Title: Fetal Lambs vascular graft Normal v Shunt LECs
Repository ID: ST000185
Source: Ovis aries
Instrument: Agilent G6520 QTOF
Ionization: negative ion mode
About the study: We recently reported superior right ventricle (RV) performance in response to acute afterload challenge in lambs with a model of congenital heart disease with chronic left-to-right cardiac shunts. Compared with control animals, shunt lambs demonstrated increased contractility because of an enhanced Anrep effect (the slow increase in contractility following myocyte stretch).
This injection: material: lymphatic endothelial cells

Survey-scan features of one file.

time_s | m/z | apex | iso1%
1051 | 686.721 | 1.8e3 | -
1051 | 468.808 | 1.8e3 | -
1051 | 156.937 | 1.5e3 | -
1052 | 332.871 | 2.5e3 | -
1054 | 312.860 | 2.1e3 | -
1055 | 252.904 | 2.1e3 | -
1057 | 610.733 | 1.8e3 | -
1057 | 258.863 | 1.7e3 | -
1057 | 492.784 | 1.7e3 | -
1058 | 248.971 | 3.8e3 | -
1058 | 550.791 | 1.5e3 | -
1061 | 179.012 | 1.9e3 | -
1061 | 494.799 | 1.9e3 | -
1062 | 611.144 | 3.4e3 | 33
1062 | 283.263 | 2.9e3 | -
1062 | 356.840 | 2.4e3 | -
1063 | 77.040 | 3.6e3 | -
1063 | 362.051 | 3.4e3 | -
1063 | 247.057 | 2.0e3 | -
1064 | 354.832 | 1.9e3 | -
1065 | 158.942 | 2.0e3 | -
1066 | 212.881 | 1.7e3 | -
1066 | 396.826 | 1.7e3 | -
1067 | 258.861 | 2.2e3 | -
1067 | 410.817 | 1.6e3 | -
1069 | 240.889 | 2.5e3 | -
1069 | 326.848 | 1.5e3 | -
1070 | 154.944 | 2.9e3 | -
1070 | 260.884 | 2.5e3 | -
1070 | 194.942 | 1.8e3 | -
1070 | 194.880 | 1.7e3 | -
1071 | 244.964 | 1.7e3 | -
1072 | 59.014 | 3.5e3 | -
1072 | 256.877 | 3.0e3 | -
1072 | 384.812 | 1.6e3 | -
1072 | 318.846 | 1.6e3 | -
1073 | 276.865 | 3.0e3 | -
1073 | 400.792 | 2.3e3 | -
1073 | 298.853 | 1.6e3 | -
1074 | 236.873 | 4.7e3 | -
1074 | 418.804 | 1.5e3 | -
1075 | 262.872 | 1.9e3 | -
1075 | 292.842 | 1.7e3 | -
1075 | 176.985 | 1.5e3 | -
1076 | 416.796 | 1.7e3 | -
1076 | 410.818 | 1.5e3 | -
1077 | 352.853 | 2.0e3 | -
1077 | 214.938 | 1.7e3 | -
1077 | 398.802 | 1.6e3 | -
1077 | 272.859 | 1.5e3 | -
1078 | 138.941 | 5.3e3 | -
1078 | 296.854 | 1.6e3 | -
1078 | 336.882 | 1.5e3 | -
1079 | 188.938 | 4.8e3 | -
1079 | 278.849 | 2.6e3 | -
1079 | 326.851 | 2.5e3 | -
1079 | 342.825 | 1.7e3 | -
1079 | 192.891 | 1.5e3 | -
1080 | 244.963 | 1.7e3 | -
1082 | 141.016 | 3.9e3 | -
1082 | 414.811 | 1.7e3 | -
1083 | 310.873 | 2.0e3 | -
1087 | 132.936 | 2.2e3 | -
1089 | 212.999 | 4.2e3 | -
1090 | 116.025 | 5.6e3 | -
1090 | 129.019 | 4.3e3 | -
1090 | 408.862 | 1.7e3 | -
1090 | 169.005 | 1.6e3 | -
1090 | 354.949 | 1.6e3 | -
1091 | 228.971 | 4.3e3 | 10
1091 | 310.976 | 3.5e3 | -
1091 | 348.931 | 2.9e3 | -
1091 | 332.960 | 2.6e3 | -
1091 | 173.007 | 2.2e3 | -
1091 | 370.912 | 1.8e3 | -
1092 | 235.002 | 5.2e3 | -
1092 | 250.957 | 3.0e3 | -
1092 | 87.009 | 2.1e3 | -
1092 | 332.956 | 2.1e3 | -
1092 | 266.930 | 2.0e3 | -
1092 | 134.036 | 1.7e3 | -
1092 | 244.915 | 1.7e3 | -
1093 | 116.072 | 1.9e3 | -
1096 | 147.029 | 2.1e3 | -
1097 | 198.919 | 1.8e3 | -
1098 | 956.974 | 1.8e3 | -
1100 | 198.915 | 2.3e3 | -
1100 | 412.817 | 2.0e3 | -
1100 | 176.982 | 1.8e3 | -
1101 | 273.132 | 2.0e3 | -
1102 | 410.822 | 1.7e3 | -
1102 | 244.904 | 1.6e3 | -
1102 | 314.830 | 1.6e3 | -
1102 | 396.832 | 1.6e3 | -
1103 | 242.966 | 2.4e3 | -
1105 | 579.026 | 2.1e3 | 27
1105 | 414.804 | 2.0e3 | -
1105 | 310.873 | 2.0e3 | -
1105 | 178.973 | 1.9e3 | -
1106 | 252.901 | 2.1e3 | -
1109 | 254.897 | 2.3e3 | -
1110 | 685.199 | 5.0e3 | 49
1110 | 235.006 | 3.8e3 | -
1110 | 180.930 | 1.6e3 | -
1112 | 154.942 | 3.5e3 | -
1114 | 400.791 | 1.9e3 | -
1115 | 129.019 | 2.8e3 | -
1116 | 122.967 | 3.4e3 | -
1116 | 240.889 | 2.4e3 | -
1116 | 176.983 | 1.8e3 | -
1116 | 398.803 | 1.8e3 | -
1117 | 194.881 | 1.5e3 | -
1118 | 256.881 | 2.5e3 | -
1118 | 114.926 | 1.5e3 | -
1121 | 134.925 | 2.0e3 | -
1121 | 192.886 | 1.6e3 | -
1123 | 180.933 | 1.5e3 | -
1123 | 172.832 | 1.5e3 | -
1124 | 310.875 | 1.9e3 | -
1127 | 179.012 | 2.3e3 | -
1127 | 314.835 | 1.7e3 | -
1127 | 296.854 | 1.5e3 | -
1129 | 256.884 | 2.8e3 | -
1129 | 258.858 | 1.7e3 | -
1130 | 254.896 | 2.1e3 | -
1131 | 314.840 | 1.5e3 | -
1133 | 192.992 | 2.0e3 | -
1133 | 272.125 | 1.7e3 | -
1133 | 436.853 | 1.5e3 | -
1135 | 272.863 | 1.8e3 | -
1136 | 278.852 | 1.8e3 | -
1136 | 414.806 | 1.8e3 | -
1138 | 220.894 | 5.7e3 | -
1138 | 354.837 | 1.5e3 | -
1139 | 180.930 | 1.7e3 | -
1139 | 368.832 | 1.7e3 | -
1140 | 196.911 | 2.8e3 | -
1141 | 412.814 | 2.3e3 | -
1142 | 402.993 | 2.4e3 | -
1142 | 176.935 | 1.9e3 | -
1143 | 236.875 | 3.4e3 | -
1144 | 214.938 | 1.7e3 | -
1145 | 192.890 | 1.6e3 | -
1146 | 252.903 | 1.7e3 | -
1147 | 463.978 | 2.3e3 | 24
1147 | 158.942 | 2.1e3 | -
1148 | 242.966 | 2.5e3 | -
1148 | 346.055 | 2.3e3 | -
1148 | 440.043 | 1.5e3 | -
1149 | 545.980 | 1.6e3 | -
1149 | 463.023 | 1.5e3 | -
1150 | 448.003 | 3.4e3 | -
1152 | 192.996 | 2.1e3 | -
1152 | 158.939 | 1.7e3 | -
1153 | 416.810 | 1.6e3 | -
1155 | 260.888 | 1.6e3 | -
1156 | 242.964 | 2.3e3 | -
1156 | 352.855 | 2.2e3 | -
1156 | 412.816 | 2.1e3 | -
1156 | 234.901 | 1.5e3 | -
1157 | 198.917 | 2.9e3 | -
1157 | 412.823 | 1.8e3 | -
1158 | 232.906 | 2.7e3 | -
1159 | 236.878 | 2.6e3 | -
1159 | 192.992 | 1.8e3 | -
1160 | 157.123 | 2.1e3 | -
1161 | 196.913 | 2.7e3 | -
1166 | 310.875 | 1.7e3 | -
1168 | 198.917 | 2.5e3 | -
1168 | 414.811 | 1.8e3 | -
1168 | 258.876 | 1.5e3 | -
1169 | 192.999 | 2.0e3 | -
1171 | 336.882 | 2.1e3 | -
1171 | 260.885 | 1.8e3 | -
1171 | 354.840 | 1.7e3 | -
1171 | 396.831 | 1.6e3 | -
1171 | 374.835 | 1.5e3 | -
1174 | 192.993 | 2.0e3 | -
1176 | 232.912 | 2.0e3 | -
1176 | 158.942 | 1.9e3 | -
1178 | 196.909 | 2.3e3 | -
1178 | 180.927 | 1.6e3 | -
1179 | 236.877 | 2.4e3 | -
1180 | 194.884 | 1.5e3 | -
1182 | 320.061 | 2.3e3 | -
1182 | 302.050 | 1.8e3 | -
1182 | 192.890 | 1.5e3 | -
1182 | 272.867 | 1.5e3 | -
1183 | 176.981 | 1.5e3 | -
1185 | 207.066 | 2.5e3 | -
1189 | 179.013 | 2.6e3 | -
1189 | 256.890 | 2.6e3 | -
1189 | 276.869 | 1.6e3 | -
1193 | 234.903 | 1.6e3 | -
1195 | 236.880 | 2.0e3 | -
1197 | 196.915 | 2.4e3 | -
1199 | 235.009 | 3.4e3 | -
1199 | 232.916 | 2.2e3 | -
1199 | 442.016 | 1.7e3 | -
1199 | 272.869 | 1.6e3 | -
